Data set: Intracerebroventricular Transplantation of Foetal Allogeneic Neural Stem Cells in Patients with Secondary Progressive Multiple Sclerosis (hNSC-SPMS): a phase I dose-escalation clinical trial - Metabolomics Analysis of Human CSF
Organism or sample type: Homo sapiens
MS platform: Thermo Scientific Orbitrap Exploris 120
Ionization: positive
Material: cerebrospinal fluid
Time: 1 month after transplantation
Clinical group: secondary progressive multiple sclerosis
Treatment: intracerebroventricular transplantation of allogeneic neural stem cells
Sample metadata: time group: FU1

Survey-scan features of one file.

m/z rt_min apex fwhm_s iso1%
498.9015 3.20 3.1e5 11 -
702.8640 3.20 8.1e4 6 -
227.9549 3.20 1.1e5 12 -
165.1135 3.20 5.1e4 5 -
103.9555 3.20 4.6e5 2 -
635.0726 3.20 9.9e4 1 48
170.0964 3.20 9.5e4 21 -
420.8851 3.20 6.8e4 11 -
597.1167 3.21 9.8e4 3 -
354.3368 3.21 5.3e4 2 -
334.3106 3.21 2.1e5 2 24
566.8889 3.21 1.6e5 6 -
663.1404 3.21 8.0e4 2 43
840.1580 3.22 7.0e4 1 80
426.2181 3.22 3.2e5 22 -
521.2036 3.22 1.2e5 1 -
799.1625 3.22 1.1e5 3 74
845.1129 3.22 8.5e4 2 76
579.1064 3.22 7.2e4 5 56
83.0605 3.23 2.3e5 1 -
595.1558 3.23 7.9e4 3 48
859.1648 3.23 1.2e5 3 69
709.1484 3.23 7.0e4 2 56
797.3796 3.24 1.2e5 2 57
248.1476 3.24 9.8e4 2 24
630.1747 3.24 5.1e5 2 52
479.3709 3.24 1.1e5 2 29
672.2393 3.24 7.6e4 4 -
267.2683 3.24 7.1e4 2 -
725.0991 3.24 6.6e4 2 38
567.0614 3.24 5.4e4 1 -
635.1301 3.24 6.2e5 2 49
703.1174 3.24 2.3e5 2 54
639.1012 3.24 1.2e5 2 44
657.1131 3.24 1.2e5 2 46
931.2043 3.24 6.4e4 3 88
785.0659 3.24 5.6e4 2 78
783.1675 3.25 3.0e5 2 64
763.0842 3.25 2.8e5 2 56
778.2122 3.25 9.7e4 2 65
655.1042 3.25 8.8e4 2 55
717.0790 3.25 6.1e4 2 47
669.2415 3.25 6.0e5 3 57
664.2861 3.25 3.9e5 3 50
334.3105 3.25 1.4e5 2 -
103.9555 3.26 3.5e5 2 -
147.9837 3.26 3.1e5 7 -
105.9537 3.26 1.5e5 3 -
710.1677 3.26 7.3e4 3 -
702.2141 3.27 7.2e5 3 53
223.0636 3.27 5.6e5 1 -
667.1768 3.27 2.3e5 3 54
912.1976 3.27 2.0e5 2 -
913.1985 3.27 1.9e5 2 71
775.1567 3.27 1.6e5 2 60
595.1378 3.27 3.5e5 5 -
114.0735 3.27 1.8e5 4 -
597.1351 3.27 8.3e4 3 -
846.1143 3.27 6.5e4 1 -
840.1574 3.28 5.8e4 1 -
112.0182 3.28 7.0e4 1 -
769.1255 3.29 3.8e5 3 -
771.1245 3.29 2.4e5 2 -
73.0465 3.29 1.7e5 2 -
702.8632 3.29 1.5e5 1 -
617.1198 3.29 5.9e5 4 -
621.0967 3.29 5.2e5 2 58
264.0902 3.29 4.9e5 2 -
659.2251 3.29 4.2e5 3 -
242.0738 3.29 2.6e5 3 -
665.0884 3.29 2.2e5 2 -
816.5875 3.29 2.1e5 3 -
705.1352 3.29 1.8e5 3 -
299.0794 3.29 1.7e5 3 -
618.1276 3.30 6.2e5 2 50
359.0285 3.30 3.1e5 3 -
373.0806 3.30 2.8e5 2 -
566.8893 3.30 2.8e5 3 -
149.0449 3.30 2.8e5 2 -
430.0883 3.30 2.6e5 3 -
322.0778 3.30 2.4e5 3 -
249.0585 3.30 2.3e5 3 -
298.0818 3.30 2.2e5 2 -
190.0714 3.30 2.1e5 2 -
795.5729 3.30 1.9e5 4 -
382.0444 3.30 1.9e5 3 -
243.0711 3.30 1.9e5 2 -
359.0637 3.30 1.2e5 2 -
832.5836 3.30 5.0e5 3 63
270.9779 3.30 1.5e5 3 -
540.8902 3.30 1.4e5 4 -
594.1806 3.30 1.1e5 2 -
299.0618 3.31 5.5e5 2 -
448.1172 3.31 4.3e5 2 -
167.0554 3.31 4.1e5 2 -
431.0859 3.31 2.1e5 2 -
449.1140 3.31 2.0e5 3 -
375.0951 3.31 2.0e5 3 -
225.0429 3.31 1.9e5 3 -
620.0991 3.31 7.3e5 3 -
